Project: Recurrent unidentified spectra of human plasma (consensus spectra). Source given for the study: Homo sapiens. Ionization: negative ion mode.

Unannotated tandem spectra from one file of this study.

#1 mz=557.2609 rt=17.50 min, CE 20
112.9852 : 2
174.9556 : 2
216.9441 : 1
242.9430 : 1
284.9315 : 6
352.8537 : 3
352.9182 : 5
352.9402 : 1
352.9775 : 1
420.9631 : 1
421.8409 : 5
557.2597 : 100

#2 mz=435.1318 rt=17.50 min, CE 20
152.9956 : 4
174.9557 : 1
209.0792 : 3
304.9138 : 2
435.1309 : 100

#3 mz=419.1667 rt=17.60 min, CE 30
187.0975 : 7
209.0794 : 100
210.0828 : 8

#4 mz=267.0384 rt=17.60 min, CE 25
209.0793 : 100
210.0827 : 9

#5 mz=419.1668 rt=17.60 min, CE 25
187.0973 : 10
209.0792 : 100
210.0826 : 7
419.1665 : 5

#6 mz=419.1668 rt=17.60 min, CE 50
125.0970 : 4
141.0919 : 9
181.0844 : 23
183.1000 : 9
209.0793 : 100
210.0827 : 7

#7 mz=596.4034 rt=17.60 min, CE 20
112.9843 : 1
596.4022 : 100

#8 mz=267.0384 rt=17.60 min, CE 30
209.0793 : 100
210.0826 : 9

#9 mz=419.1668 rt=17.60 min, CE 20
187.0973 : 13
209.0792 : 100
210.0827 : 7
419.1664 : 29

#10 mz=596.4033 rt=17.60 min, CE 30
83.0495 : 1
174.9550 : 2
188.9481 : 1
243.1709 : 8
353.2080 : 7
469.3387 : 4
596.4022 : 100

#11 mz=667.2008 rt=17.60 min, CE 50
181.0843 : 9
183.0996 : 5
209.0793 : 100
210.0825 : 4
243.0548 : 6
367.1433 : 23
435.1308 : 93
436.1346 : 8

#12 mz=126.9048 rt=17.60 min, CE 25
83.9305 : 1
126.9047 : 100

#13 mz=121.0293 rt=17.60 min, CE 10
61.9879 : 4
121.0292 : 100

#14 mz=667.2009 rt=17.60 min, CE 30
148.3929 : 4
209.0790 : 7
435.1308 : 100
436.1343 : 9

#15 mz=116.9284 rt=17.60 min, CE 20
71.0500 : 1
73.0293 : 1
99.9256 : 11
116.9283 : 100

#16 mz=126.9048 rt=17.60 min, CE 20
83.9305 : 1
126.9047 : 100

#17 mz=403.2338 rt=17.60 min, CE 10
335.1031 : 1
403.2331 : 100

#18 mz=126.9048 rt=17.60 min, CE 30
83.9305 : 1
126.9047 : 100

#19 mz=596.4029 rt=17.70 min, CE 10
596.4016 : 100

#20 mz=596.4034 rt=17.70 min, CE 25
174.9551 : 1
243.1704 : 1
353.2074 : 1
596.4022 : 100

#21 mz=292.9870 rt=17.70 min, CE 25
57.9750 : 5
89.0239 : 100
112.9850 : 14
156.8949 : 7
156.9996 : 9
157.0113 : 50
180.9118 : 10
219.8985 : 5
224.9382 : 12
248.9240 : 5
264.9308 : 5

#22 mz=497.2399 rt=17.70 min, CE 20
497.2389 : 100

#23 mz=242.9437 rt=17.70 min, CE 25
146.9612 : 100
174.9561 : 79

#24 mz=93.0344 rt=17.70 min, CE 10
91.9119 : 1
92.0251 : 1
92.9278 : 2
93.0343 : 100

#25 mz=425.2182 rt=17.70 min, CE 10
407.2062 : 1
425.2171 : 100

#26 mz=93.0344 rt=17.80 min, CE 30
65.0394 : 5
93.0343 : 100

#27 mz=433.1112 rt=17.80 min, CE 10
174.9553 : 11
175.0237 : 2
235.9249 : 2
257.0788 : 21
258.0819 : 2
296.8850 : 1
304.9128 : 1
365.8873 : 6
365.9254 : 1
387.8296 : 1
433.1103 : 100

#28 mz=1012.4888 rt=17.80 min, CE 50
93.0470 : 19
96.0103 : 21
113.0731 : 100
127.0524 : 14
139.0886 : 13
144.0789 : 26
152.0728 : 59
153.0681 : 27
176.0476 : 21
184.0738 : 25
207.0897 : 17
233.1054 : 19
239.1523 : 44
248.1414 : 14
250.1206 : 64
257.1629 : 20
261.1254 : 47
278.1268 : 15

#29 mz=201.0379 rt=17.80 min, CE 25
89.0242 : 100

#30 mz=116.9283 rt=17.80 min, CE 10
71.0499 : 1
99.9255 : 1
116.9282 : 100

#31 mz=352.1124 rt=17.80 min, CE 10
190.9275 : 1
216.9434 : 1
216.9660 : 1
262.8578 : 1
283.9286 : 1
284.9306 : 2
284.9492 : 2
308.1221 : 1
352.1118 : 100

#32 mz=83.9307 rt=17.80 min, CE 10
82.9537 : 1
82.9891 : 1
83.0248 : 10
83.0499 : 1
83.9305 : 100

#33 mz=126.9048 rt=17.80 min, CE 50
126.9047 : 100

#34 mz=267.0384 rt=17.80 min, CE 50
141.0920 : 100
142.0949 : 6
155.0684 : 5
181.0844 : 66
183.0998 : 11
209.0793 : 47

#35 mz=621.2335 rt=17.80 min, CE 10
102.9554 : 2
112.9842 : 3
255.1128 : 2
321.0849 : 38
322.0891 : 4
438.9090 : 2
621.2321 : 100

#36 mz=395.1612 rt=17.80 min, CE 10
190.9277 : 4
242.9429 : 1
258.9149 : 2
326.9028 : 1
351.1706 : 1
395.1603 : 100

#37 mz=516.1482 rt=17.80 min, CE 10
368.7777 : 1
516.1476 : 100

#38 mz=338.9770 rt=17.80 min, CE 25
203.0020 : 100
204.0052 : 7
244.9900 : 11

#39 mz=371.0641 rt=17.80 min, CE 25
145.9302 : 5
146.9606 : 4
166.9238 : 6
174.9558 : 29
257.0705 : 100
258.0740 : 6
303.0761 : 5

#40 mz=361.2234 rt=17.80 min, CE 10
157.0118 : 4
224.9989 : 1
292.9865 : 1
361.2227 : 100

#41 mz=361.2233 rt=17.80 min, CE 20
89.0242 : 1
112.9852 : 1
157.0117 : 6
361.2227 : 100

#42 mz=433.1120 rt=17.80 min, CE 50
78.9593 : 6
85.0296 : 4
146.9612 : 9
152.9958 : 7
189.0921 : 57
190.0947 : 5
220.9293 : 4
229.0845 : 27
231.1002 : 100
232.1036 : 10
257.0796 : 8
271.0950 : 4

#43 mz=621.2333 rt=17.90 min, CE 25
255.1135 : 38
256.1199 : 7
277.0953 : 39
295.1061 : 5
300.1111 : 5
321.0852 : 100
322.0922 : 35
323.1003 : 12
621.2319 : 4

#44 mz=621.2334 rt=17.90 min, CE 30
241.0980 : 11
255.1137 : 57
256.1212 : 21
277.0956 : 100
278.0991 : 11
295.1061 : 11
300.1111 : 8
321.0855 : 80
321.1214 : 5
322.0929 : 70
323.0998 : 18

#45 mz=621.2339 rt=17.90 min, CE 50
174.9555 : 6
212.1075 : 6
226.0743 : 5
240.0900 : 6
241.0978 : 100
242.1014 : 9
254.1057 : 21
255.1136 : 42
256.1211 : 16
262.0721 : 26
263.0794 : 8
277.0955 : 52
278.1003 : 6
302.9342 : 4
322.0931 : 14

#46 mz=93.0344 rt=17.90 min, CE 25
65.0394 : 2
93.0343 : 100

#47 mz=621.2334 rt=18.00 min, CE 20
255.1132 : 23
277.0952 : 10
321.0850 : 100
322.0906 : 18
323.1003 : 7
621.2322 : 10

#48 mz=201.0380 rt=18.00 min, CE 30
89.0242 : 100

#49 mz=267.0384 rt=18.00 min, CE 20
209.0794 : 100
210.0828 : 10
221.8423 : 6
267.0379 : 10

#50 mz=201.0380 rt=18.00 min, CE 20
89.0242 : 100

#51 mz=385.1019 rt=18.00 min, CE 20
112.9858 : 19
136.0402 : 5
136.0766 : 4
180.9727 : 4
255.1136 : 7
273.1244 : 21
277.0958 : 33
295.1060 : 17
317.1144 : 14
321.0854 : 100
322.0891 : 14

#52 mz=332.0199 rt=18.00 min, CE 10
112.9849 : 2
242.0242 : 32
243.0268 : 3
263.0176 : 3
287.0216 : 3
332.0194 : 100

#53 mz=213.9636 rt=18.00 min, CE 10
213.0074 : 1
213.0219 : 2
213.0435 : 2
213.0550 : 1
213.1128 : 3
213.9633 : 100
214.1191 : 2

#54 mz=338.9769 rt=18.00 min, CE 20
113.0243 : 5
203.0018 : 100
204.0052 : 6
209.9264 : 4
244.9900 : 39
270.9891 : 4
292.9053 : 5
310.9161 : 6
338.9749 : 5

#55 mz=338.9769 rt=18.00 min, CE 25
123.0452 : 4
163.1128 : 25
203.0018 : 100
204.0052 : 5
244.9900 : 10

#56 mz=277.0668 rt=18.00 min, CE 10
209.0790 : 100
210.0824 : 9
277.0665 : 91

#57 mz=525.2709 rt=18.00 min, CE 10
102.9560 : 2
112.9850 : 2
174.9552 : 1
238.9310 : 1
242.9428 : 2
304.9130 : 1
310.9303 : 2
320.8855 : 2
320.9060 : 1
388.8719 : 2
388.8953 : 2
388.9499 : 1
456.8106 : 1
457.8170 : 1
525.2697 : 100

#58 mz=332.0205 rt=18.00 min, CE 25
242.0248 : 100
243.0325 : 19
263.0186 : 5
287.0224 : 17

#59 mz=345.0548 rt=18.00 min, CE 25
209.0797 : 100
210.0831 : 9
276.9933 : 9
277.0671 : 15

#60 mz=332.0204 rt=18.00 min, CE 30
196.0191 : 7
240.0091 : 4
242.0247 : 100
243.0326 : 57
244.0353 : 7
259.0276 : 5
263.0178 : 9
287.0224 : 17
